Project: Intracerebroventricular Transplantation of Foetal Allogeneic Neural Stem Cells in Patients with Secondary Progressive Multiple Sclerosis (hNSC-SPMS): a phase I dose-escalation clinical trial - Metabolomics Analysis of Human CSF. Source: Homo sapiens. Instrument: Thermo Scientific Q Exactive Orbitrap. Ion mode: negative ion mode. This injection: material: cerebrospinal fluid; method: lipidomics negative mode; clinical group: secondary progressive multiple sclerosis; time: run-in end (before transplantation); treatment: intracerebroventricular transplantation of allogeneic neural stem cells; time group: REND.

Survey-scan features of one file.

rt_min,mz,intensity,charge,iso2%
4.03,238.1448,9.2e3,-,-
4.03,286.0005,8.4e3,-,-
4.03,302.1976,8.0e3,-,-
4.03,279.2334,7.9e3,-,-
4.03,282.2522,7.6e3,-,-
4.04,290.9693,8.4e3,-,-
4.05,232.9648,2.3e4,-,-
4.05,223.3754,1.7e4,-,-
4.05,503.2023,1.0e4,-,-
4.05,125.0708,9.4e3,-,-
4.05,233.1546,9.4e3,-,-
4.05,195.9690,8.8e3,-,-
4.05,220.1091,8.6e3,-,-
4.05,376.9880,8.3e3,-,-
4.05,235.1451,7.4e3,-,-
4.07,448.0646,8.8e3,-,-
4.07,956.8628,8.7e3,-,-
4.07,170.9104,8.3e3,-,-
4.07,144.8686,8.1e3,-,-
4.08,535.4121,1.3e4,-,-
4.08,194.0930,1.1e4,-,-
4.08,160.0970,1.0e4,-,-
4.08,240.1607,8.5e3,-,-
4.08,145.0859,8.2e3,-,-
4.08,204.1237,8.0e3,-,-
4.08,160.0606,7.2e3,-,-
4.08,367.3583,6.9e3,-,-
4.08,231.1347,2.5e4,-,-
4.08,177.9673,8.5e3,-,-
4.09,265.9473,9.5e3,-,-
4.09,438.1772,7.8e3,-,-
4.09,257.1761,7.8e3,-,-
4.09,413.2224,6.8e3,-,-
4.10,454.1724,1.0e4,-,-
4.10,680.5508,9.2e3,-,-
4.10,449.2948,7.9e3,-,-
4.10,175.0969,7.8e3,-,-
4.11,217.1190,2.0e4,-,-
4.11,202.0981,8.6e3,-,-
4.11,220.0138,8.3e3,-,-
4.11,218.8762,6.6e3,-,-
4.11,200.1733,9.0e3,-,-
4.11,301.0241,8.6e3,-,-
4.11,175.0869,8.4e3,-,-
4.11,142.0863,7.6e3,-,-
4.11,1073.8471,7.2e3,-,-
4.13,239.1588,8.5e3,-,-
4.13,1098.9576,8.2e3,-,-
4.13,140.0818,7.8e3,-,-
4.13,336.9683,7.7e3,-,-
4.13,188.0922,7.7e3,-,-
4.14,448.0649,7.6e3,-,-
4.14,221.0669,1.2e4,-,-
4.14,318.9932,9.9e3,-,-
4.14,171.0656,9.5e3,-,-
4.14,243.1351,8.2e3,-,-
4.14,182.1180,7.7e3,-,-
4.14,175.1332,7.5e3,-,-
4.15,371.1571,9.1e3,-,-
4.15,502.2087,8.9e3,-,-
4.15,327.1928,8.3e3,-,-
4.16,223.3753,1.7e4,-,-
4.16,259.1219,1.0e4,-,-
4.16,704.5990,9.2e3,-,-
4.16,221.0489,7.5e3,-,-
4.16,192.0772,7.1e3,-,-
4.16,159.0767,1.9e4,-,-
4.16,207.0106,1.6e4,-,-
4.16,535.4046,1.4e4,-,-
4.16,242.1398,9.8e3,-,-
4.16,148.0506,8.8e3,-,-
4.16,481.3025,8.5e3,-,-
4.17,535.4123,1.4e4,-,-
4.17,243.1795,9.5e3,-,-
4.17,152.0819,9.0e3,-,-
4.17,205.0978,8.9e3,-,-
4.17,199.0458,8.7e3,-,-
4.17,245.8950,8.6e3,-,-
4.18,135.0552,8.9e3,-,-
4.18,202.0981,8.7e3,-,-
4.18,184.1337,8.2e3,-,-
4.18,292.0257,1.4e4,-,-
4.18,237.1244,1.1e4,-,-
4.18,191.0820,7.7e3,-,-
4.18,605.4467,7.2e3,-,-
4.19,164.0708,1.1e4,-,-
4.19,223.1085,1.0e4,-,-
4.19,220.1091,9.8e3,-,-
4.19,219.1137,9.1e3,-,-
4.19,300.0443,8.9e3,-,-
4.19,214.1082,8.6e3,-,-
4.19,596.1024,7.0e3,-,-
4.20,702.5435,9.3e3,-,-
4.20,187.1333,7.7e3,-,-
4.20,235.1451,7.5e3,-,-
4.21,365.1644,1.8e4,-,-
4.21,989.8356,1.3e4,-,-
4.21,198.1243,7.9e3,-,-
4.21,227.9730,7.6e3,-,-
4.21,215.0926,9.0e3,-,-
4.21,282.2523,7.3e3,-,-
4.22,145.0860,8.1e3,-,-
4.23,762.3946,7.8e3,-,-
4.23,221.0489,7.2e3,-,-
4.24,203.9904,7.9e3,-,-
4.24,225.1858,7.8e3,-,-
4.25,144.0656,2.8e4,-,-
4.25,1073.8462,1.0e4,-,-
4.25,367.3585,8.7e3,-,-
4.25,213.1241,8.5e3,-,-
4.26,955.8627,2.7e4,-,-
4.26,596.1220,7.5e3,-,-
4.26,261.0296,7.4e3,-,-
4.27,391.1922,9.6e3,-,-
4.27,214.1892,8.1e3,-,-
4.27,279.0397,1.4e4,-,-
4.27,195.0771,8.9e3,-,-
4.27,582.3784,8.5e3,-,-
4.27,194.9812,7.9e3,-,-
4.29,594.3758,1.3e4,-,-
4.29,454.2088,1.0e4,-,-
4.29,357.0144,9.7e3,-,-
4.29,524.0812,8.9e3,-,-
4.29,467.2870,3.5e4,1,-
4.29,414.1586,1.8e4,-,-
4.29,478.2171,1.3e4,-,-
4.30,277.1845,9.7e4,-,-
4.30,953.8592,6.4e4,1,-
4.30,291.2004,6.3e4,-,-
4.30,329.2885,5.1e4,-,-
4.30,407.2658,4.9e4,-,-
4.30,171.8879,3.8e4,-,-
4.30,375.2940,2.9e4,-,-
4.30,471.3004,1.7e4,-,-
4.30,222.6837,1.2e4,-,-
4.30,990.8387,1.1e4,-,-
4.30,719.1499,9.9e3,-,-
4.30,762.3945,9.6e3,-,-
4.31,184.9267,6.1e4,-,-
4.31,173.8850,2.6e4,-,-
4.31,357.1416,1.3e4,-,-
4.31,282.2523,1.1e4,-,-
4.31,233.1546,9.7e3,-,-
4.32,365.2663,2.1e4,-,-
4.32,270.2524,1.3e4,-,-
4.32,1017.8576,9.3e3,-,-
4.32,433.1207,8.8e3,-,-
4.32,605.4463,8.1e3,-,-
4.32,187.1334,7.6e3,-,-
4.32,223.3756,2.0e4,-,-
4.32,761.3912,1.7e4,-,-
4.32,360.9771,1.3e4,-,-
4.32,859.7077,1.0e4,-,-
4.32,481.3021,9.8e3,-,-
4.32,472.3027,7.5e3,-,-
4.33,305.1978,8.8e4,-,-
4.33,224.0322,6.6e4,-,-
4.33,139.0060,4.3e4,-,-
4.33,288.9957,2.3e4,-,-
4.33,535.4063,1.8e4,-,-
4.33,222.6795,1.4e4,-,-
4.33,330.2918,1.3e4,-,-
4.33,956.8622,1.1e4,-,-
4.33,350.9483,1.0e4,-,-
4.34,453.2055,3.5e4,-,-
4.34,572.1125,2.0e4,-,-
4.34,326.1882,1.9e4,-,-
4.34,278.1882,1.9e4,-,-
4.34,281.1250,1.7e4,-,-
4.34,302.1481,1.6e4,-,-
4.34,649.0103,1.5e4,-,-
4.34,408.2683,1.3e4,-,-
4.34,292.2037,1.3e4,-,-
4.34,445.2399,9.6e3,-,-
4.34,339.3272,9.4e3,-,-
4.34,582.9807,8.9e3,-,-
4.34,438.8210,7.7e3,-,-
4.35,297.1532,4.1e4,-,-
4.35,548.4251,1.4e4,-,-
4.35,144.8687,1.1e4,-,-
4.35,473.2187,9.2e3,-,-
4.35,279.2334,8.5e3,-,-
4.36,239.0767,5.3e4,-,-
4.36,680.5511,1.5e4,-,-
4.36,438.1773,1.4e4,-,-
4.36,209.0851,1.3e4,-,-
4.36,228.1109,1.0e4,-,-
4.36,237.0288,1.0e4,-,-
4.36,773.6349,1.0e4,-,-
4.36,215.1288,8.6e3,-,-
4.36,673.0986,7.5e3,-,-
4.36,397.2449,1.6e4,-,-
4.36,704.5987,1.3e4,-,-
4.36,520.3930,1.3e4,-,-
4.36,534.3549,1.1e4,-,-
4.36,554.3469,1.1e4,-,-
4.36,512.3618,9.0e3,-,-
4.36,743.3810,8.8e3,-,-
4.36,643.5759,8.6e3,-,-
4.37,469.0298,2.7e4,-,-
4.37,567.0066,1.8e4,-,-
4.37,365.2190,1.4e4,-,-
4.37,1097.9557,1.1e4,-,-
4.37,475.3833,1.1e4,-,-
4.37,289.0324,1.0e4,-,-
4.37,279.1638,9.5e3,-,-
4.37,664.9839,9.3e3,-,-
4.37,648.1295,8.9e3,-,-
4.37,225.1858,8.0e3,-,-
4.37,191.0821,7.2e3,-,-
4.38,225.9264,6.1e4,-,-
4.38,198.9072,5.5e4,-,-
4.38,417.1925,4.9e4,-,-
4.38,155.9102,4.2e4,-,-
4.38,189.8610,2.5e4,-,-
4.38,305.2160,2.2e4,-,-
4.38,1027.8970,2.0e4,1,-
4.38,403.0008,1.9e4,-,-
4.38,391.3062,1.5e4,-,-
4.38,454.1725,1.3e4,-,-
4.38,307.1949,1.2e4,-,-
4.38,454.2089,1.2e4,-,-
4.38,340.2036,1.1e4,-,-
4.38,237.9503,1.0e4,-,-
4.38,413.2225,8.9e3,-,-
4.39,236.9772,1.8e4,-,-
4.39,197.9298,1.3e4,-,-
4.39,183.9303,2.2e4,-,-
4.39,245.8951,2.1e4,-,-
4.39,170.9104,1.4e4,-,-
4.39,633.0362,1.3e4,-,-
4.39,172.9934,1.2e4,-,-
4.39,300.0443,1.1e4,-,-
4.39,200.1734,1.0e4,-,-
4.39,134.0461,8.5e3,-,-
4.39,192.8559,8.2e3,-,-
4.39,347.9740,8.0e3,-,-
4.39,239.2016,7.6e3,-,-
4.40,413.1552,6.6e4,-,-
4.40,453.1693,4.6e4,-,-
4.40,227.1077,4.5e4,-,-
4.40,166.9929,3.4e4,-,-
4.40,511.3588,2.4e4,-,-
4.40,463.2347,2.3e4,-,-
4.40,447.1346,1.8e4,-,-
4.40,646.1321,1.4e4,-,-
4.40,425.0539,1.0e4,-,-
4.40,301.0241,9.5e3,-,-
4.40,207.1386,9.5e3,-,-
4.40,1098.9583,9.3e3,-,-
4.41,443.2427,2.2e4,-,-
4.41,137.0266,1.5e4,-,-
4.41,429.1243,1.1e4,-,-
4.41,385.1729,1.0e4,-,-
4.41,146.8657,1.0e4,-,-
4.41,159.9045,9.3e3,-,-
4.42,421.1874,6.9e4,-,-
4.42,387.0268,4.9e4,-,-
4.42,199.0973,8.7e3,-,-
4.42,242.1761,5.5e4,1,-
4.42,418.1962,1.4e4,-,-
4.42,225.1858,8.6e3,-,-
4.43,243.8995,4.5e4,-,-
4.43,152.9357,2.3e4,-,-
4.43,705.5722,1.3e4,-,-
4.43,187.1333,8.7e3,-,-
4.43,199.1085,8.4e3,-,-
4.43,379.0043,8.0e3,-,-
4.43,702.3368,7.5e3,-,-
4.44,126.9039,3.2e4,-,-
4.44,157.9074,3.0e4,-,-
4.44,200.9041,2.1e4,-,-
4.44,567.2972,1.8e4,-,-
4.44,702.5438,9.8e3,-,-
4.44,236.9852,8.9e3,-,-
4.44,311.1691,9.4e4,-,-
4.44,375.1817,7.2e4,-,-
4.44,524.1125,2.2e4,-,-
4.44,216.8804,2.2e4,-,-
4.44,191.8577,2.0e4,-,-
4.44,299.2593,1.6e4,-,-
4.44,231.0905,9.9e3,-,-
4.44,164.0709,7.8e3,-,-
4.45,211.9292,2.2e4,-,-
4.45,306.2009,1.3e4,-,-
4.45,206.0933,9.0e3,-,-
4.46,163.8395,3.3e4,-,-
4.46,222.9521,2.3e4,-,-
4.46,343.1919,1.9e4,-,-
4.46,212.9274,1.3e4,-,-
4.46,425.2766,1.3e4,-,-
4.46,574.1103,1.2e4,-,-
4.46,290.9694,1.2e4,-,-
4.46,257.1761,8.7e3,-,-
4.46,215.0926,8.0e3,-,-
4.46,179.9549,3.4e4,-,-
4.46,223.3756,2.2e4,-,-
4.46,164.8389,2.1e4,-,-
4.46,422.1914,1.8e4,-,-
4.46,165.0581,1.8e4,-,-
4.46,501.0875,1.5e4,-,-
4.46,279.1639,1.1e4,-,-
4.46,596.1223,8.9e3,-,-
4.47,288.0311,7.6e4,-,-
4.47,206.9742,3.2e4,-,-
4.47,162.8416,2.2e4,-,-
4.47,511.2343,2.2e4,-,-
4.47,455.2024,1.5e4,-,-
4.47,177.9675,1.5e4,-,-
4.47,309.1748,1.3e4,-,-
4.47,171.0768,7.3e3,-,-
4.48,412.1619,4.9e4,-,-
4.48,285.2710,1.1e4,-,-
4.48,227.9731,9.3e3,-,-
4.48,433.0670,8.0e3,-,-
4.48,284.1621,7.8e3,-,-
4.48,167.0193,7.6e3,-,-
4.49,301.1449,6.8e4,-,-
4.49,222.6795,2.0e4,-,-
4.49,373.0636,9.9e3,-,-
4.49,215.1287,8.2e3,-,-
4.49,194.9812,7.4e3,-,-
4.49,168.9134,2.2e4,-,-
4.49,265.9474,1.6e4,-,-
4.49,198.8394,8.2e3,-,-
4.49,213.9260,7.6e3,-,-
4.50,265.1483,5.8e4,-,-
4.50,210.9310,2.6e4,-,-
4.50,154.9329,1.7e4,-,-
4.50,330.2917,8.2e3,-,-
4.50,191.0821,7.8e3,-,-
4.51,376.1855,2.0e4,-,-
4.51,181.0534,1.6e4,-,-
4.51,205.0900,1.4e4,-,-
4.51,441.2537,9.6e3,-,-
4.51,279.2334,8.5e3,-,-
4.52,339.2004,4.9e4,-,-
4.52,273.9789,1.7e4,-,-
4.52,455.1657,1.5e4,-,-
4.52,479.2558,1.4e4,-,-
4.52,717.6134,1.0e4,-,-
4.52,359.1506,9.8e3,-,-
4.52,367.3586,7.6e3,-,-
4.52,501.2055,3.9e4,1,-
4.52,643.5772,1.0e4,-,-
4.53,526.2532,6.8e4,1,-
4.53,582.9809,1.2e4,-,-
4.53,702.3371,1.1e4,-,-
4.53,321.0508,9.1e3,-,-
4.53,704.5989,8.9e3,-,-
4.53,207.1387,8.8e3,-,-
4.54,325.1847,8.2e4,-,-
4.54,126.0549,7.2e3,-,-
4.55,312.1726,2.0e4,-,-
4.55,181.9521,1.9e4,-,-
4.55,503.2022,1.3e4,-,-
4.55,224.0321,6.8e4,-,-
4.55,519.2967,1.6e4,-,-
4.55,320.9979,1.4e4,-,-
4.55,200.1734,8.9e3,-,-
4.55,512.2374,8.6e3,-,-
4.55,568.3004,8.1e3,-,-
4.56,166.8346,1.1e4,-,-
4.56,227.1401,9.7e3,-,-
4.56,200.1288,9.1e3,-,-
4.56,330.9839,8.8e3,-,-
4.56,214.1892,8.2e3,-,-
4.57,701.3341,2.1e4,-,-
4.57,551.0333,1.9e4,-,-
4.57,202.1081,9.8e3,-,-
4.57,554.3468,9.0e3,-,-
4.57,347.9742,8.7e3,-,-
4.57,293.1801,2.6e4,-,-
4.58,489.2496,2.5e4,-,-
4.58,719.3445,1.9e4,-,-
4.58,618.4853,9.8e3,-,-
4.58,301.0242,9.7e3,-,-
4.58,298.1568,8.6e3,-,-
4.58,206.0934,8.5e3,-,-
4.59,485.0040,1.8e4,-,-
4.59,222.6838,1.2e4,-,-
4.59,195.9691,1.1e4,-,-
4.59,353.2007,9.7e3,-,-
4.59,228.1110,9.2e3,-,-
4.59,245.9839,8.1e3,-,-
4.59,762.3949,8.1e3,-,-
4.60,478.2533,6.7e4,-,-
4.60,437.2091,3.7e4,-,-
4.60,183.1021,1.1e4,-,-
4.60,695.3002,9.1e3,-,-
4.60,241.1194,8.9e3,-,-
4.60,337.9454,8.5e3,-,-
4.60,225.1858,7.5e3,-,-
4.60,441.2535,7.2e3,-,-
4.60,477.2139,3.7e4,-,-
4.60,223.3756,2.1e4,-,-
4.60,233.1547,1.3e4,-,-
4.60,196.8422,1.2e4,-,-
4.60,292.0620,9.4e3,-,-
4.60,186.9241,9.0e3,-,-
